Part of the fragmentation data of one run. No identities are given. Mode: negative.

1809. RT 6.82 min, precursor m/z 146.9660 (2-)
strong (>30%): 61.988

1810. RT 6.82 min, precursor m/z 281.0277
strong (>30%): 85.029 129.019

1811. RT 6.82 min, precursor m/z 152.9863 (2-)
strong (>30%): 79.957 120.960 152.987
medium (5-30%): 76.970

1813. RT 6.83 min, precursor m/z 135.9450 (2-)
strong (>30%): 80.965 109.942 135.945
medium (5-30%): 79.957 105.960
weak (<5%): 91.632

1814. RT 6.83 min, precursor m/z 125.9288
strong (>30%): 125.929
weak (<5%): 54.904 70.088 86.878

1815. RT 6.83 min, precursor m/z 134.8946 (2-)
strong (>30%): 134.895
weak (<5%): 51.924 67.441 69.067 71.648 90.497 95.193 98.669 101.934 115.090 117.584 118.202 129.717

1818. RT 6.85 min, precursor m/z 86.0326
strong (>30%): 86.033
weak (<5%): 60.915 63.899 68.015

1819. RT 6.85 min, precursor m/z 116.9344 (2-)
strong (>30%): 99.926 116.934
medium (5-30%): 73.029

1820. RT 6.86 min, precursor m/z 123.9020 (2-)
strong (>30%): 123.902
weak (<5%): 63.424 79.251 79.957 90.279 91.633 94.981 95.824 95.980 100.748 104.085 116.107 121.008 140.568

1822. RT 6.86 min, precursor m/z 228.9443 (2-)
strong (>30%): 96.960 116.929 166.945
medium (5-30%): 100.934 138.949 140.965 184.955 225.955
weak (<5%): 51.973 65.764 69.136 75.379 116.586 136.640

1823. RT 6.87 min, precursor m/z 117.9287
strong (>30%): 117.929
medium (5-30%): 100.926
weak (<5%): 61.983 83.947

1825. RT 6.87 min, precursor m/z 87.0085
strong (>30%): 87.009
medium (5-30%): 55.901 73.101 75.918 85.082

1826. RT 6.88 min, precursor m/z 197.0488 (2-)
strong (>30%): 197.049
medium (5-30%): 94.981
weak (<5%): 50.368 56.392 57.568 77.913 96.762 113.703 125.185 127.886 139.346 156.455 162.840 207.040

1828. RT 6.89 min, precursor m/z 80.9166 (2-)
strong (>30%): 80.917

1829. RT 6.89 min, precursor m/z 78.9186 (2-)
strong (>30%): 78.919

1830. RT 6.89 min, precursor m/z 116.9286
strong (>30%): 116.929
medium (5-30%): 99.926
weak (<5%): 73.029

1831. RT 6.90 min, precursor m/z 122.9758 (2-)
strong (>30%): 79.957 94.981 122.976
weak (<5%): 64.970

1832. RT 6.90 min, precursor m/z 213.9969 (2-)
strong (>30%): 85.029 129.020
medium (5-30%): 61.988

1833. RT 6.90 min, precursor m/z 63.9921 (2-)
strong (>30%): 63.992
weak (<5%): 54.334

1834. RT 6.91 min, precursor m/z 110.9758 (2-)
strong (>30%): 110.976
medium (5-30%): 79.957
weak (<5%): 67.019 80.965 95.935 95.952

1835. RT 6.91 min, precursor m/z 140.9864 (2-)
strong (>30%): 140.987
medium (5-30%): 59.013 96.960 122.976
weak (<5%): 67.326 67.656 76.105 91.634 95.332 107.391 139.051

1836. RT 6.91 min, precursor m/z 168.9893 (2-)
strong (>30%): 168.990
medium (5-30%): 62.047 73.634 79.589 81.193 111.652 123.262 150.194 158.361
weak (<5%): 52.269 55.864 55.911 59.746 60.380

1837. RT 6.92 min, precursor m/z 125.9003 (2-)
strong (>30%): 125.900
weak (<5%): 53.357 66.811 78.823 81.261 84.942 87.685 88.584 111.684 115.682 119.604 133.508 139.225 143.821

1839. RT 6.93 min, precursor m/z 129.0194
strong (>30%): 85.029
medium (5-30%): 129.019

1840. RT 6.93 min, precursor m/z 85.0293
strong (>30%): 85.029

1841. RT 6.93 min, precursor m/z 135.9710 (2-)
strong (>30%): 135.971
medium (5-30%): 80.965 109.942
weak (<5%): 105.961

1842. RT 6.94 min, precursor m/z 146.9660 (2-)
strong (>30%): 61.988

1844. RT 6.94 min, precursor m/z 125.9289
strong (>30%): 125.929
weak (<5%): 54.968 55.976 70.940 76.014 82.003

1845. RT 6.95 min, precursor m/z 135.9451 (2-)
strong (>30%): 80.965 109.942 135.945
medium (5-30%): 105.960
weak (<5%): 79.957

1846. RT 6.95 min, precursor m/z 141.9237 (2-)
strong (>30%): 99.926 109.934
medium (5-30%): 91.634 141.924

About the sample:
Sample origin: Mus musculus
Acquired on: Thermo Exactive Plus Orbitrap
Study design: Mouse bone marrow-derived macrophages were stimulated with LPS, cystine starvation, or both to study a lytic cell death driven by innate immune signaling and metabolic disruption. Polar metabolites were profiled by untargeted HILIC LC-MS in positive and negative modes.
Method: HILIC, negative mode
Material: bone marrow-derived macrophages
Time: 9 h
Genotype: wild type
Treatment: LPS
Dataset: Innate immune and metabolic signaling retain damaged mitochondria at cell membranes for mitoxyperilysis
